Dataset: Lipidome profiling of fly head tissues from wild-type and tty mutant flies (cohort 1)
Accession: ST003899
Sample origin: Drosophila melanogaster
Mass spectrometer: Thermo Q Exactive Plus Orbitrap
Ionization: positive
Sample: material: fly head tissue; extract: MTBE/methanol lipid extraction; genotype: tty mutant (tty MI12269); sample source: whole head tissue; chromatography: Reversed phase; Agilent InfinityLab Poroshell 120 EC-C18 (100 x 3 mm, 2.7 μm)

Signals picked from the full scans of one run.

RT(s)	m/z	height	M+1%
746	823.533	2.4e5	-
746	622.444	2.0e5	-
746	326.342	1.8e5	-
746	396.334	1.7e5	-
746	776.544	1.5e5	69
746	573.430	1.5e5	-
746	633.888	1.5e5	-
746	732.517	1.4e5	-
746	613.470	1.4e5	-
746	539.486	9.5e4	-
746	890.575	9.1e4	-
746	508.427	8.5e4	-
746	643.440	6.4e4	-
746	700.536	6.4e4	-
747	762.492	6.6e5	44
747	840.559	4.0e5	-
747	689.494	1.3e5	-
747	376.378	1.3e5	-
747	1122.667	1.2e5	69
747	417.377	9.4e4	-
747	400.379	7.5e4	-
747	311.258	6.5e4	-
747	369.336	2.8e5	28
747	465.377	2.6e5	-
747	578.513	1.7e5	-
747	726.528	9.8e4	-
747	490.462	9.0e4	-
747	618.486	7.5e4	-
747	337.346	7.0e4	-
748	843.557	3.8e5	-
748	478.368	2.8e5	-
748	650.495	2.4e5	-
748	692.513	2.0e5	-
748	579.293	1.0e5	-
748	834.593	1.0e5	-
748	641.591	8.5e4	-
748	452.446	7.0e4	-
748	779.562	6.6e4	-
748	792.575	5.2e5	52
748	841.563	1.9e5	-
748	652.515	1.8e5	-
748	962.669	1.8e5	-
748	918.371	1.1e5	-
748	753.526	1.1e5	-
748	835.624	1.0e5	-
748	848.606	9.4e4	-
748	875.612	8.2e4	-
748	510.488	5.9e4	-
749	769.499	4.4e5	43
749	899.505	1.7e5	52
749	327.008	1.6e5	-
749	462.430	1.1e5	-
749	616.478	1.0e5	-
749	887.611	8.8e4	57
749	823.604	6.9e4	-
749	551.425	6.8e4	-
749	312.253	5.9e4	-
749	906.606	2.3e5	74
749	1124.664	1.7e5	-
749	844.560	1.5e5	-
749	759.536	1.1e5	-
749	1126.664	1.0e5	-
749	301.141	7.3e4	-
749	929.585	6.3e4	-
750	882.587	2.0e5	-
750	575.550	1.8e5	43
750	799.444	1.1e5	-
750	848.638	1.0e5	-
750	686.182	7.8e4	-
750	385.367	6.1e4	-
750	640.587	1.9e5	-
750	450.358	1.3e5	-
750	948.653	1.1e5	-
750	737.941	1.1e5	-
750	395.388	1.1e5	-
750	627.216	9.8e4	-
750	407.166	9.2e4	-
750	318.191	7.6e4	-
750	399.178	6.9e4	-
750	963.672	6.8e4	-
751	736.435	5.5e5	71
751	352.357	4.4e5	25
751	696.400	4.2e5	83
751	742.561	3.0e5	-
751	758.533	2.5e5	-
751	755.557	2.0e5	-
751	792.538	1.5e5	-
751	834.622	1.4e5	-
751	798.528	1.4e5	39
751	508.473	1.0e5	-
751	337.274	8.9e4	-
751	526.483	8.6e4	-
751	901.345	8.0e4	-
751	500.467	7.4e4	-
751	591.947	6.5e4	-
751	791.544	5.7e4	-
751	670.525	5.1e5	45
751	661.463	3.1e5	22
751	767.552	1.8e5	-
751	364.233	1.3e5	-
